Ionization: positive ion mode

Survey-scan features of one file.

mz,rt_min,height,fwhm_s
245.186,2.78,6.2e3,1
356.685,2.78,5.9e3,2
511.298,2.78,5.5e3,2
232.930,2.78,5.1e3,3
416.203,2.78,4.8e3,2
510.065,2.78,4.3e3,3
442.928,2.78,1.2e4,3
443.623,2.78,7.9e3,1
428.176,2.78,5.8e3,2
443.430,2.78,5.7e3,2
303.187,2.78,4.6e3,2
554.279,2.78,4.6e3,2
375.222,2.79,8.3e3,2
273.955,2.79,4.8e3,3
232.927,2.79,5.4e3,11
300.098,2.79,5.0e3,1
506.275,2.79,4.8e3,2
596.317,2.79,4.7e3,2
328.222,2.79,4.3e3,3
512.273,2.80,1.5e4,2
539.234,2.80,9.7e3,2
347.843,2.80,7.8e3,3
341.842,2.80,7.1e3,2
341.501,2.80,6.2e3,2
342.187,2.80,5.6e3,2
501.516,2.80,5.6e3,2
359.826,2.80,5.4e3,2
492.773,2.80,4.6e3,2
585.766,2.80,4.3e3,2
451.213,2.80,4.1e3,2
462.257,2.80,2.4e4,2
292.087,2.80,1.6e4,2
443.267,2.80,1.4e4,2
366.824,2.80,1.3e4,2
585.271,2.80,7.6e3,2
328.651,2.80,7.3e3,2
550.237,2.80,5.9e3,2
523.267,2.80,4.5e3,1
664.394,2.80,4.3e3,3
549.727,2.81,1.1e4,2
176.071,2.81,5.7e3,2
472.774,2.81,5.4e3,2
330.040,2.81,5.0e3,2
541.749,2.81,5.0e3,3
387.703,2.81,2.2e4,2
586.282,2.81,2.0e4,2
363.170,2.81,1.5e4,2
271.454,2.81,1.4e4,2
725.341,2.81,9.8e3,2
741.309,2.81,8.7e3,2
425.652,2.81,8.7e3,2
657.317,2.81,8.6e3,2
479.264,2.81,6.4e3,3
417.660,2.81,5.8e3,2
378.697,2.81,5.2e3,1
316.058,2.81,4.8e3,4
352.185,2.82,1.6e4,2
772.422,2.82,9.3e3,3
771.416,2.82,6.9e3,3
620.785,2.82,6.7e3,2
403.638,2.82,5.9e3,2
405.687,2.82,5.7e3,2
237.002,2.82,4.6e3,5
399.688,2.82,4.5e3,1
379.193,2.82,4.3e3,2
331.166,2.82,4.3e3,2
578.307,2.82,4.2e3,2
521.784,2.82,2.4e4,2
272.936,2.82,6.1e3,6
405.192,2.82,5.1e3,2
232.440,2.82,4.8e3,2
218.148,2.83,4.8e3,3
498.942,2.83,1.2e4,3
424.163,2.83,8.8e3,2
457.120,2.83,7.4e3,2
747.911,2.83,6.3e3,2
492.291,2.83,6.0e3,2
493.290,2.83,4.7e3,4
481.261,2.84,2.4e4,2
235.181,2.84,8.9e3,2
459.275,2.84,6.8e3,2
629.640,2.84,5.0e3,2
511.592,2.84,4.2e3,2
320.712,2.84,4.0e3,1
525.206,2.84,3.0e4,2
440.686,2.84,1.3e4,2
517.220,2.84,1.1e4,2
351.140,2.84,9.7e3,3
598.228,2.84,9.7e3,2
497.231,2.84,8.1e3,3
363.123,2.84,7.0e3,1
497.725,2.84,6.9e3,2
544.176,2.84,6.2e3,1
345.147,2.84,5.5e3,2
536.193,2.84,5.2e3,2
376.563,2.84,4.9e3,2
307.483,2.85,2.4e4,3
431.996,2.85,1.2e4,3
597.991,2.85,7.6e3,2
490.792,2.85,4.8e3,2
299.493,2.85,4.6e3,2
564.336,2.85,4.3e3,3
545.276,2.85,7.5e3,2
601.330,2.85,6.5e3,2
308.480,2.85,5.3e3,3
147.035,2.85,4.2e3,8
554.269,2.86,1.1e4,3
712.996,2.86,1.0e4,2
601.322,2.86,7.3e3,3
498.236,2.86,4.4e3,2
565.603,2.86,2.9e4,2
374.154,2.86,2.4e4,2
526.309,2.86,1.5e4,2
712.326,2.86,1.3e4,2
560.723,2.86,1.2e4,2
645.330,2.86,1.1e4,3
430.562,2.86,7.0e3,3
434.196,2.86,5.3e3,2
386.805,2.86,4.4e3,2
601.816,2.86,4.0e3,2
500.191,2.87,1.9e4,2
961.424,2.87,1.6e4,2
481.224,2.87,1.5e4,2
333.799,2.87,1.2e4,2
501.606,2.87,9.5e3,2
279.092,2.87,8.3e3,12
388.953,2.87,7.0e3,2
481.718,2.87,5.8e3,2
469.500,2.87,5.1e3,2
847.894,2.87,4.5e3,2
594.611,2.87,4.5e3,2
664.330,2.87,4.0e3,2
796.380,2.87,2.5e4,2
322.555,2.87,2.2e4,2
549.232,2.87,2.1e4,2
531.255,2.87,1.9e4,2
398.697,2.87,1.9e4,2
823.338,2.87,1.6e4,2
815.357,2.87,1.2e4,2
544.246,2.87,1.1e4,2
322.756,2.87,1.0e4,2
594.803,2.87,8.5e3,2
487.559,2.87,8.2e3,2
408.435,2.87,6.9e3,2
544.568,2.87,6.7e3,2
418.011,2.87,6.0e3,2
469.751,2.87,5.8e3,1
537.913,2.87,5.5e3,2
522.009,2.87,5.2e3,2
365.922,2.87,5.0e3,2
417.809,2.87,4.7e3,2
322.953,2.87,4.7e3,2
629.850,2.87,4.5e3,3
322.355,2.88,2.2e4,2
360.188,2.88,2.0e4,2
412.174,2.88,1.8e4,2
403.441,2.88,1.6e4,2
442.559,2.88,1.6e4,2
398.947,2.88,1.5e4,2
663.332,2.88,1.5e4,3
539.779,2.88,1.3e4,3
531.791,2.88,9.8e3,2
406.684,2.88,9.4e3,3
388.698,2.88,7.3e3,2
483.748,2.88,5.3e3,3
516.307,2.88,4.8e3,2
698.371,2.88,4.6e3,4
797.878,2.88,4.5e3,2
120.081,2.88,4.5e3,3
491.732,2.89,1.4e4,2
472.755,2.89,1.3e4,2
944.500,2.89,1.0e4,2
328.156,2.89,9.7e3,2
452.277,2.89,6.6e3,2
826.337,2.89,5.9e3,2
886.514,2.89,5.2e3,3
577.553,2.89,4.9e3,1
562.625,2.89,5.8e3,2
454.240,2.90,9.4e3,2
407.459,2.90,2.7e4,2
407.709,2.90,2.3e4,2
542.941,2.90,1.6e4,2
712.375,2.90,5.3e3,2
445.262,2.90,4.9e3,3
680.856,2.90,4.7e3,3
581.309,2.90,4.4e3,2
462.745,2.90,4.2e3,2
273.951,2.91,4.5e3,1
445.011,2.91,4.4e3,2
520.331,2.91,2.3e4,2
525.285,2.91,1.7e4,2
660.301,2.91,1.1e4,2
423.253,2.91,7.1e3,3
272.933,2.91,6.1e3,4
349.631,2.92,1.1e4,2
350.127,2.92,4.9e3,3
331.650,2.92,1.6e4,2
279.092,2.92,8.1e3,6
299.148,2.92,7.8e3,3
408.139,2.92,5.9e3,2
